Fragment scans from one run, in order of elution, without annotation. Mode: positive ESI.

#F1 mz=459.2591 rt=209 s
263.137,1.000 360.198,0.374 299.963,0.170 98.060,0.157 361.186,0.148 211.008,0.146 152.097,0.140 249.085,0.140 49.948,0.135 298.154,0.135 136.930,0.133 371.225,0.133 198.108,0.129 304.181,0.129 346.895,0.127 88.042,0.125 86.093,0.120 159.091,0.120

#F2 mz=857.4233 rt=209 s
441.230,1.000 417.198,0.412 227.104,0.361 326.171,0.359 742.355,0.224 743.364,0.218 857.430,0.169 327.178,0.162 818.303,0.162 358.144,0.151 442.235,0.151 431.133,0.144 472.236,0.141 474.100,0.134 553.104,0.134 258.100,0.132 140.861,0.130 418.286,0.130

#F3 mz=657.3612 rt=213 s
300.156,1.000 203.102,0.507 326.169,0.344 245.131,0.232 227.101,0.217 455.266,0.188 301.155,0.172 308.191,0.148 413.239,0.129 358.212,0.123 157.064,0.122 199.111,0.103 228.118,0.101 302.153,0.101 326.210,0.101 429.224,0.100 564.985,0.100 657.359,0.100

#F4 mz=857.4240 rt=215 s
441.235,1.000 326.172,0.483 742.360,0.435 399.186,0.246 724.348,0.212 327.172,0.206 417.195,0.191 304.113,0.161 215.139,0.157 389.198,0.156 227.101,0.146 286.095,0.131 743.367,0.127 442.231,0.110 714.367,0.094 443.243,0.089 744.360,0.086 630.278,0.082

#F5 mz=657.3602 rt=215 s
300.153,1.000 245.122,0.310 301.161,0.264 326.170,0.226 657.357,0.211 106.047,0.176 217.136,0.161 169.056,0.153 227.096,0.151 160.040,0.144 268.125,0.144 126.055,0.142 157.059,0.142 282.023,0.138 442.683,0.138 197.820,0.131 203.104,0.131 532.950,0.129

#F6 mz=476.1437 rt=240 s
370.081,1.000 371.083,0.391 253.068,0.154 354.086,0.148 372.093,0.123 445.123,0.117 399.079,0.101 273.155,0.099 241.094,0.097 157.109,0.093 355.089,0.090 307.146,0.088 309.138,0.088 348.991,0.087 370.132,0.087 195.173,0.084 356.063,0.084 430.094,0.084

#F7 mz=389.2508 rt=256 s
389.253,1.000 346.148,0.173 201.094,0.162 294.879,0.162 331.697,0.162 329.116,0.159 143.092,0.157 303.952,0.155 202.098,0.152 224.057,0.148 149.022,0.145 333.216,0.145 164.066,0.143 241.063,0.143 312.077,0.143 197.052,0.141 211.087,0.138 257.194,0.138

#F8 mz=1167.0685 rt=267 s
246.063,1.000 1053.026,0.150 247.065,0.137 248.078,0.137 1073.085,0.137 212.090,0.135 948.913,0.118 944.056,0.113 944.000,0.111 986.278,0.109 470.097,0.105 255.123,0.102 944.966,0.102 945.010,0.098 1073.924,0.096 683.882,0.091 643.900,0.089 433.874,0.087

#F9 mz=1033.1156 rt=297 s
709.053,1.000 711.055,0.211 710.064,0.201 713.055,0.132 385.003,0.128 712.058,0.107 115.047,0.087 707.031,0.083 403.003,0.072 165.056,0.070 944.003,0.070 486.964,0.069 627.995,0.065 715.077,0.064 325.141,0.063 832.134,0.063 368.908,0.061 379.079,0.061

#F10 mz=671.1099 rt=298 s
347.050,1.000 246.002,0.189 348.052,0.162 349.047,0.096 303.057,0.042

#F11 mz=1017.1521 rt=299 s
369.031,1.000 693.091,0.192 370.032,0.169 371.030,0.127 689.085,0.120 691.067,0.107 695.077,0.094 316.108,0.068 252.065,0.064 544.925,0.063 719.086,0.062 238.180,0.061 308.220,0.061 548.746,0.061 387.020,0.060 758.941,0.059 709.045,0.058 243.058,0.056

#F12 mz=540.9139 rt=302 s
379.033,1.000 381.031,0.990 352.947,0.874 354.946,0.805 210.068,0.634 540.914,0.432 380.031,0.313 153.000,0.300 355.953,0.250 538.910,0.245 200.956,0.234 353.952,0.227 382.032,0.210 274.030,0.188 202.949,0.175 211.069,0.104 442.928,0.103 182.076,0.101

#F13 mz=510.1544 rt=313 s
299.104,1.000 510.155,0.595 314.096,0.313 315.093,0.185 346.818,0.164 253.092,0.151 300.113,0.139 123.119,0.137 298.913,0.135 184.115,0.133 464.137,0.127 165.091,0.122 140.138,0.118 285.083,0.118 301.110,0.118 366.929,0.118 303.155,0.116 299.065,0.112

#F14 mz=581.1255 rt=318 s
258.148,1.000 188.109,0.116 152.063,0.113 363.074,0.113 240.046,0.107 259.152,0.104 120.967,0.096 169.990,0.094 438.145,0.090 226.028,0.085 359.138,0.084 467.201,0.084 398.103,0.082 579.359,0.079 97.023,0.078 214.960,0.078 215.088,0.078 303.187,0.076

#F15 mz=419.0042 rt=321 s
333.990,1.000 289.011,0.771 320.999,0.718 307.022,0.426 299.999,0.263 321.998,0.243 293.012,0.220 274.988,0.212 318.997,0.198 287.011,0.195 318.905,0.136 202.114,0.132 373.296,0.132 294.006,0.128 394.110,0.128 385.137,0.125 290.007,0.121 222.918,0.119

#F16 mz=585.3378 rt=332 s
371.216,1.000 123.119,0.419 216.122,0.383 202.106,0.365 145.048,0.329 324.217,0.248 260.173,0.207 316.854,0.178 176.096,0.160 301.338,0.153 372.220,0.151 104.066,0.149 472.094,0.149 242.169,0.146 212.977,0.144 221.100,0.144 250.147,0.144 374.229,0.144

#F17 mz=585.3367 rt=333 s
216.123,1.000 371.216,0.413 585.338,0.274 202.108,0.268 242.141,0.213 583.253,0.160 372.214,0.159 366.079,0.138 402.175,0.138 324.217,0.117 325.221,0.117 115.039,0.112 280.152,0.097 541.091,0.096 100.074,0.089 124.118,0.089 346.814,0.089 403.183,0.089

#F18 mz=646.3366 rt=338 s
260.165,1.000 409.159,0.552 261.168,0.210 410.169,0.111 260.203,0.091 176.122,0.079 242.135,0.077 115.047,0.076 454.069,0.075 115.083,0.073 240.271,0.073 322.994,0.072 108.097,0.071 131.001,0.071 168.008,0.071 216.121,0.071 378.851,0.071 382.209,0.071

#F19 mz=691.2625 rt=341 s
409.161,1.000 410.157,0.298 411.173,0.152 184.069,0.121 409.402,0.121 362.748,0.114 226.111,0.103 398.043,0.101 306.313,0.098 85.100,0.094 585.307,0.094 213.270,0.093 222.895,0.093 438.061,0.091 123.110,0.089 361.186,0.088 139.083,0.084 480.776,0.083

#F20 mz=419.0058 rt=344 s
320.998,1.000 289.010,0.644 307.021,0.523 290.017,0.310 333.985,0.304 321.998,0.281 332.974,0.277 146.058,0.275 390.108,0.231 319.007,0.219 274.990,0.180 277.939,0.180 138.019,0.161 187.982,0.153 321.047,0.151 301.003,0.140 191.972,0.138 214.954,0.136

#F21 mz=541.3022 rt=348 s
282.145,1.000 286.182,0.672 283.148,0.309 284.164,0.169 260.163,0.133 236.092,0.107 259.190,0.106 355.204,0.091 344.139,0.090 202.101,0.089 270.187,0.089 480.096,0.089 185.087,0.087 492.223,0.087 321.990,0.082 256.165,0.081 271.118,0.079 133.066,0.078

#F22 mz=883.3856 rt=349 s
453.188,1.000 454.187,0.213 352.874,0.141 411.270,0.139 213.029,0.132 392.104,0.132 451.176,0.128 185.127,0.126 393.976,0.126 413.215,0.126 497.348,0.124 549.113,0.121 272.868,0.117 559.212,0.115 253.959,0.113 298.127,0.111 363.210,0.111 463.311,0.111

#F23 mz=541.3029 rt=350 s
284.164,1.000 282.143,0.759 286.177,0.729 280.173,0.406 106.053,0.186 312.090,0.186 227.138,0.170 283.149,0.165 207.097,0.160 395.236,0.158 256.159,0.156 274.039,0.153 312.717,0.153 467.192,0.153 281.103,0.151 298.862,0.151 485.145,0.149 163.072,0.146

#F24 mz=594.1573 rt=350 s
211.086,1.000 384.079,0.323 398.095,0.277 212.090,0.177 260.161,0.124 385.083,0.099 395.130,0.091 181.061,0.083 332.831,0.077 130.066,0.076 333.986,0.074 196.057,0.073 367.111,0.073 261.162,0.072 282.888,0.072 461.179,0.071 385.096,0.069 442.144,0.066

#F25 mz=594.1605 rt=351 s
211.086,1.000 384.082,0.441 212.087,0.228 386.080,0.150 577.151,0.123 399.104,0.116 398.092,0.115 385.081,0.095 321.004,0.088 594.153,0.070 289.054,0.068 360.971,0.064 563.135,0.064 283.083,0.063 297.126,0.061 193.195,0.060 95.940,0.057 73.908,0.056

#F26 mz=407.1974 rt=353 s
277.095,1.000 278.105,0.312 276.087,0.204 279.104,0.173 361.190,0.148 191.049,0.143 132.057,0.137 233.109,0.137 263.084,0.137 192.042,0.133 289.118,0.131 146.059,0.129 275.085,0.129 252.138,0.123 220.076,0.121 254.885,0.121 159.061,0.114 362.185,0.110

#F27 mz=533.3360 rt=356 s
274.180,1.000 276.158,0.431 260.164,0.427 261.167,0.244 202.104,0.168 394.865,0.130 144.016,0.119 237.049,0.119 133.062,0.115 215.088,0.115 145.051,0.113 211.893,0.113 309.201,0.113 349.080,0.112 414.166,0.110 188.077,0.108 236.086,0.108 257.180,0.108

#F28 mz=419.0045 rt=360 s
289.008,1.000 321.000,0.785 307.020,0.360 333.984,0.353 322.003,0.301 260.999,0.224 173.964,0.217 287.014,0.213 212.035,0.172 290.013,0.170 272.974,0.167 328.040,0.167 290.041,0.161 224.960,0.154 253.947,0.152 305.055,0.149 343.748,0.149 197.116,0.147

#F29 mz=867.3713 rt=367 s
453.167,1.000 454.168,0.293 437.194,0.181 438.204,0.075 456.177,0.074 455.168,0.058 454.223,0.052 604.554,0.047 827.552,0.044 286.932,0.040

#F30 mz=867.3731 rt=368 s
453.166,1.000 454.173,0.129 437.194,0.108 455.157,0.086 453.237,0.075 197.985,0.070 438.197,0.065 451.176,0.056 451.109,0.052 451.844,0.051 764.921,0.051 155.078,0.047 282.137,0.047 450.210,0.045 197.119,0.041

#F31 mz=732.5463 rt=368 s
437.196,1.000 117.091,0.292 438.197,0.273 175.132,0.219 233.179,0.161 251.179,0.161 439.191,0.143 173.094,0.119 279.276,0.115 238.954,0.114 355.265,0.114 592.556,0.114 451.273,0.112 462.811,0.110 661.006,0.105 665.245,0.102 118.093,0.098 220.934,0.098

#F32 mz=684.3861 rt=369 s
270.185,1.000 437.195,0.313 274.140,0.237 268.171,0.180 622.125,0.169 636.853,0.156 604.937,0.151 272.199,0.145 164.933,0.143 286.170,0.143 264.269,0.132 142.947,0.127 512.113,0.125 207.100,0.123 454.196,0.121 496.972,0.118 616.955,0.118 282.280,0.112

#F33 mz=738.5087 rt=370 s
437.193,1.000 438.194,0.648 738.504,0.476 439.198,0.172 169.023,0.131 130.997,0.107 391.137,0.107 184.077,0.105 408.297,0.105 117.092,0.103 436.216,0.102 259.101,0.100 311.196,0.100 528.983,0.100 438.264,0.098 645.005,0.093 439.102,0.091 648.114,0.088

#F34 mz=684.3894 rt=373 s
270.185,1.000 272.201,0.531 273.202,0.158 271.185,0.149 168.008,0.099 255.978,0.076 102.887,0.070 123.040,0.067 349.094,0.064 511.069,0.063 192.042,0.061 546.941,0.061 505.803,0.060 574.065,0.060 283.206,0.059 536.080,0.058 341.214,0.057 270.222,0.056

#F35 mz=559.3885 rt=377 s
272.201,1.000 288.196,0.989 270.186,0.381 273.204,0.324 289.198,0.214 271.189,0.117 274.204,0.063 272.235,0.056

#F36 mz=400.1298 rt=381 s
209.071,1.000 196.062,0.816 369.109,0.585 210.071,0.316 197.068,0.197 204.065,0.165 145.051,0.161 368.104,0.156 324.111,0.140 370.113,0.110 161.052,0.106 312.115,0.104 220.061,0.088 288.201,0.088 291.000,0.087 256.866,0.085 132.048,0.083 351.100,0.083

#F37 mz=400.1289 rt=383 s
209.071,1.000 196.064,0.906 369.110,0.732 197.066,0.332 210.072,0.302 370.111,0.287 368.104,0.243 352.109,0.201 351.104,0.199 221.064,0.183 161.048,0.160 324.116,0.159 192.060,0.145 341.111,0.126 233.108,0.121 223.085,0.118 211.085,0.115 146.026,0.108

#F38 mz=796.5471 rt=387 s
796.546,1.000 460.103,0.190 202.107,0.187 371.164,0.187 709.866,0.187 627.391,0.168 184.085,0.162 443.018,0.162 740.074,0.162 189.081,0.160 611.805,0.154 661.000,0.151 760.074,0.149 754.980,0.143 741.068,0.141 356.134,0.138 457.022,0.138 568.004,0.138

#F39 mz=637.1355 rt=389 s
260.164,1.000 536.086,0.823 537.089,0.492 261.164,0.458 333.989,0.280 294.941,0.273 538.085,0.246 492.117,0.239 295.949,0.201 534.104,0.190 276.927,0.188 637.141,0.183 460.101,0.172 115.032,0.157 278.959,0.157 277.985,0.152 250.968,0.150 263.084,0.150

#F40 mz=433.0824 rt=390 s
370.037,1.000 342.042,0.650 371.039,0.343 372.037,0.230 266.963,0.183 134.068,0.165 237.221,0.147 305.004,0.147 140.105,0.144 123.000,0.142 309.009,0.140 251.072,0.131 186.094,0.126 335.979,0.126 183.118,0.124 248.954,0.124 331.173,0.124 400.124,0.124

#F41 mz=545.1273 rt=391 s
384.080,1.000 349.062,0.619 350.073,0.206 386.092,0.191 351.063,0.185 385.084,0.185 197.073,0.144 99.903,0.138 224.074,0.125 213.069,0.123 383.158,0.119 159.066,0.117 370.046,0.117 324.894,0.115 415.165,0.115 265.041,0.113 475.192,0.109 321.353,0.107

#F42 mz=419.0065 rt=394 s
289.010,1.000 321.001,0.789 322.005,0.355 307.021,0.266 333.982,0.259 332.979,0.255 287.009,0.245 274.992,0.236 232.954,0.211 209.985,0.174 319.000,0.158 219.957,0.154 290.022,0.154 259.040,0.151 274.969,0.147 168.971,0.145 299.999,0.145 316.981,0.145

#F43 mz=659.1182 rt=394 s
300.324,1.000 281.135,0.966 157.119,0.543 401.059,0.503 503.247,0.477 239.089,0.450 282.137,0.450 345.257,0.443 258.116,0.436 176.141,0.416 231.113,0.409 299.997,0.409 626.257,0.409 283.096,0.396 338.235,0.396 134.095,0.389 293.123,0.369 367.264,0.369

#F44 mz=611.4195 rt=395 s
298.215,1.000 314.211,0.836 299.221,0.328 315.212,0.200 296.197,0.192 385.242,0.133 129.106,0.130 159.066,0.128 172.065,0.124 307.965,0.120 202.104,0.116 336.734,0.116 216.098,0.105 282.284,0.105 442.913,0.105 195.090,0.103 324.117,0.103 609.169,0.103

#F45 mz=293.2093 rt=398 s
184.075,1.000 210.090,0.824 185.084,0.379 159.067,0.375 196.076,0.290 198.092,0.233 224.105,0.217 172.074,0.202 183.068,0.188 168.079,0.159 197.083,0.151 211.099,0.142 130.059,0.117 167.075,0.105 170.058,0.094 199.094,0.092 182.892,0.087 209.075,0.086

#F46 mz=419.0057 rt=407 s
289.009,1.000 320.996,0.665 307.019,0.643 319.001,0.250 287.011,0.221 322.003,0.217 332.979,0.214 250.970,0.201 322.997,0.190 308.017,0.181 301.005,0.149 291.026,0.145 294.942,0.143 201.957,0.132 146.056,0.130 141.958,0.123 313.976,0.123 417.242,0.121

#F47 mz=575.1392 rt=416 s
384.080,1.000 385.080,0.334 544.120,0.259 526.104,0.195 527.110,0.182 347.044,0.181 348.054,0.178 350.083,0.151 392.102,0.144 398.094,0.144 379.076,0.143 265.041,0.134 380.077,0.126 161.045,0.117 192.067,0.117 320.068,0.114 393.118,0.103 386.083,0.096

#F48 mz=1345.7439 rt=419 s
695.358,1.000 696.364,0.308 697.367,0.164 673.379,0.158 689.351,0.126 698.386,0.103 680.274,0.074 674.051,0.068 840.653,0.065 693.381,0.064 692.334,0.058 725.582,0.051 692.507,0.050 624.542,0.049 691.357,0.048 1039.216,0.048 694.004,0.047 690.087,0.046

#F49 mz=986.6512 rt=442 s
482.324,1.000 341.302,0.442 483.328,0.321 464.314,0.228 342.308,0.172 421.270,0.086 465.312,0.070 484.335,0.064 577.519,0.054 310.307,0.053 343.309,0.048 341.367,0.046 481.335,0.045 188.191,0.043

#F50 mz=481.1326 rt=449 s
388.099,1.000 481.130,0.582 374.099,0.487 389.099,0.397 304.108,0.381 342.312,0.241 341.305,0.231 305.112,0.205 321.070,0.167 278.092,0.165 373.089,0.165 202.028,0.159 124.988,0.144 268.053,0.144 387.096,0.138 390.114,0.138 269.063,0.131 375.098,0.115

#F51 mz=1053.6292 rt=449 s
549.301,1.000 550.306,0.312 551.300,0.163 379.166,0.119 548.346,0.114 546.355,0.111 550.386,0.099 641.315,0.067 359.266,0.065 497.127,0.065 547.354,0.059 488.286,0.056 104.107,0.055 360.129,0.055 277.223,0.053 547.305,0.053 562.291,0.053 245.042,0.052

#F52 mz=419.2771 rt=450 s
321.000,1.000 289.008,0.779 419.275,0.511 307.014,0.441 319.008,0.267 330.038,0.221 321.997,0.167 332.985,0.163 146.061,0.153 333.981,0.145 95.108,0.143 209.055,0.143 290.007,0.143 120.042,0.141 224.855,0.140 191.978,0.130 224.956,0.130 308.019,0.122

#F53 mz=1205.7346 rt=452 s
701.406,1.000 702.410,0.472 527.318,0.362 528.319,0.207 387.312,0.085 359.280,0.067 703.409,0.064 199.162,0.062 388.316,0.055 529.322,0.050 389.307,0.047 293.120,0.045 524.362,0.043 544.071,0.043 189.141,0.042 369.300,0.041 704.413,0.041 368.079,0.040

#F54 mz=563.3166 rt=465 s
379.172,1.000 393.186,0.495 380.171,0.257 104.991,0.244 233.116,0.210 133.064,0.190 563.315,0.176 247.125,0.174 144.076,0.162 111.045,0.135 236.092,0.131 171.117,0.127 365.195,0.125 149.024,0.121 351.252,0.119 245.092,0.117 215.103,0.115 115.079,0.113

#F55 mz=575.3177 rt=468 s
379.172,1.000 380.177,0.166 381.172,0.135 215.099,0.103 104.993,0.098 251.151,0.090 379.246,0.085 240.021,0.065 233.113,0.061 246.142,0.057 361.160,0.056 379.099,0.056 383.263,0.056 159.119,0.055 220.796,0.055 222.056,0.055 244.178,0.055 276.169,0.054

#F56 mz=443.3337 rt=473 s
443.335,1.000 283.258,0.207 168.008,0.199 180.841,0.130 215.140,0.115 340.113,0.113 151.079,0.111 168.173,0.109 285.264,0.109 149.130,0.107 181.117,0.107 306.992,0.107 185.176,0.105 241.094,0.105 403.243,0.105 264.269,0.103 162.948,0.100 338.908,0.098

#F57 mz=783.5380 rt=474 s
381.260,1.000 184.073,0.989 425.265,0.380 382.264,0.345 425.217,0.279 403.239,0.208 426.273,0.192 322.066,0.183 115.856,0.176 725.542,0.162 779.499,0.156 437.284,0.149 427.303,0.146 560.586,0.146 599.508,0.146 211.095,0.144 322.109,0.137 493.244,0.135

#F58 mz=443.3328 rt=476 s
443.334,1.000 182.948,0.189 128.114,0.146 121.064,0.120 335.168,0.099 233.113,0.096 270.997,0.091 173.029,0.090 81.067,0.088 206.088,0.088 304.948,0.085 149.004,0.082 203.038,0.082 178.978,0.080 283.297,0.080 341.325,0.079 365.145,0.077 168.114,0.074

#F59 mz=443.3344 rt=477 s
443.334,1.000 283.263,0.156 284.263,0.093 102.094,0.087 121.101,0.087 244.128,0.087 337.001,0.084 134.043,0.080 400.920,0.080 168.016,0.078 86.069,0.076 202.104,0.076 261.156,0.076 107.085,0.074 123.111,0.074 243.067,0.074 184.077,0.073 230.023,0.073

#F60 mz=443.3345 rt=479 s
443.334,1.000 231.945,0.116 98.987,0.113 283.262,0.091 135.122,0.074 382.314,0.069 383.213,0.069 174.053,0.067 261.163,0.064 96.935,0.063 342.324,0.063 410.340,0.063 397.357,0.060 356.258,0.059 231.074,0.058 259.053,0.058 427.365,0.058 346.348,0.057

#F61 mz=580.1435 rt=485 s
384.081,1.000 265.043,0.284 385.083,0.269 379.173,0.209 104.991,0.137 407.200,0.128 380.167,0.104 580.147,0.102 384.141,0.095 395.351,0.095 221.124,0.089 93.072,0.086 559.344,0.086 249.770,0.081 384.030,0.081 387.084,0.080 354.332,0.077 98.922,0.075

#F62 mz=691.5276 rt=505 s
691.533,1.000 551.503,0.112 313.276,0.104 240.237,0.095 353.267,0.095 361.670,0.094 363.302,0.092 549.491,0.092 389.201,0.091 95.085,0.087 109.100,0.087 199.895,0.083 202.033,0.083 237.227,0.083 361.179,0.083 479.250,0.082 151.152,0.081 184.919,0.081

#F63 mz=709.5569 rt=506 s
353.266,1.000 379.283,0.794 354.269,0.269 380.286,0.126 333.989,0.069 184.072,0.040

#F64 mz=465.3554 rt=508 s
465.353,1.000 227.082,0.389 368.353,0.257 186.949,0.243 353.230,0.218 311.298,0.195 178.006,0.168 310.089,0.168 202.105,0.150 110.068,0.141 102.090,0.136 107.963,0.134 394.119,0.132 211.101,0.127 389.307,0.127 369.355,0.123 111.077,0.120 239.152,0.120

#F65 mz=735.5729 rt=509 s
379.280,1.000 184.073,0.778 380.284,0.361 591.537,0.115 339.289,0.099 185.074,0.066 735.565,0.064 236.208,0.063 333.987,0.061 124.999,0.059 381.287,0.056 373.162,0.053 377.301,0.053 592.539,0.053 139.888,0.052 133.087,0.051 408.228,0.048 157.164,0.047

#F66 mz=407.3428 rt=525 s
407.339,1.000 184.071,0.340 264.267,0.208 265.270,0.107 83.990,0.080 405.334,0.080 190.099,0.079 262.250,0.078 97.103,0.077 86.095,0.075 218.163,0.073 322.851,0.068 405.186,0.068 178.165,0.064 185.070,0.063 390.300,0.063 400.709,0.062 195.020,0.060

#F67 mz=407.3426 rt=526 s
407.340,1.000 264.269,0.245 184.072,0.236 182.086,0.172 135.116,0.115 86.108,0.088 265.268,0.077 97.098,0.074 199.030,0.073 217.046,0.068 404.382,0.067 255.829,0.064 82.063,0.063 237.104,0.063 300.993,0.063 118.090,0.062 183.087,0.062 146.939,0.060

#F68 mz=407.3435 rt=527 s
407.343,1.000 184.075,0.293 264.267,0.215 195.097,0.184 196.099,0.127 182.916,0.116 301.959,0.116 405.316,0.111 190.999,0.108 302.291,0.104 93.066,0.103 172.989,0.103 182.090,0.101 185.072,0.101 163.115,0.096 127.016,0.094 133.064,0.093 405.171,0.093

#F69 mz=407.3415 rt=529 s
407.342,1.000 184.074,0.298 264.270,0.281 125.000,0.204 265.276,0.175 120.081,0.124 183.092,0.117 195.087,0.107 185.011,0.104 167.092,0.095 390.107,0.095 177.052,0.091 182.089,0.088 100.114,0.085 138.987,0.085 294.132,0.085 211.098,0.084 194.186,0.083

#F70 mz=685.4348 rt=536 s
685.434,1.000 184.074,0.116 552.321,0.077 251.238,0.061 394.114,0.057 553.344,0.053 300.203,0.050 425.308,0.049 173.151,0.048 606.512,0.046 190.053,0.044 324.081,0.044 549.486,0.043 350.101,0.042 676.995,0.041 247.156,0.041 475.326,0.040 304.292,0.039

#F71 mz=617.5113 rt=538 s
617.517,1.000 615.574,0.993 540.004,0.972 614.390,0.549 207.120,0.542 269.934,0.528 558.038,0.507 337.157,0.493 351.960,0.486 229.195,0.465 84.081,0.458 319.240,0.458 328.123,0.458 356.315,0.438 359.266,0.417 205.196,0.410 476.002,0.410 127.106,0.403

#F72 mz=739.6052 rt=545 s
381.297,1.000 382.299,0.370 682.478,0.279 365.259,0.204 601.518,0.202 164.007,0.188 599.495,0.179 683.485,0.170 684.502,0.150 86.095,0.134 184.075,0.131 603.541,0.131 379.285,0.127 558.485,0.127 366.306,0.116 395.279,0.111 559.492,0.111 146.975,0.109

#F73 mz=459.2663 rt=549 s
291.077,1.000 347.143,0.716 403.207,0.524 215.047,0.333 404.207,0.325 143.092,0.244 276.152,0.214 187.116,0.206 292.079,0.206 91.056,0.200 403.303,0.171 459.264,0.171 321.998,0.165 292.171,0.156 348.142,0.156 234.154,0.154 147.115,0.148 327.187,0.148

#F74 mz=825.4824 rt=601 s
184.073,1.000 305.982,0.767 823.532,0.188 822.606,0.150 687.612,0.146 207.060,0.138 823.670,0.132 246.988,0.130 307.205,0.128 185.076,0.125 307.978,0.125 262.253,0.123 289.984,0.123 764.608,0.121 111.123,0.119 608.575,0.117 439.302,0.113 649.466,0.113

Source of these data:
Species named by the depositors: Homo sapiens
MS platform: maXis
Preparation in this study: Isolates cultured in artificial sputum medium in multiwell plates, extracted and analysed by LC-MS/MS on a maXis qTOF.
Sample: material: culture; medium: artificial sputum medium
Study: CF Strains ASM Media
Tags: Cystic Fibrosis, isolates, pathogen
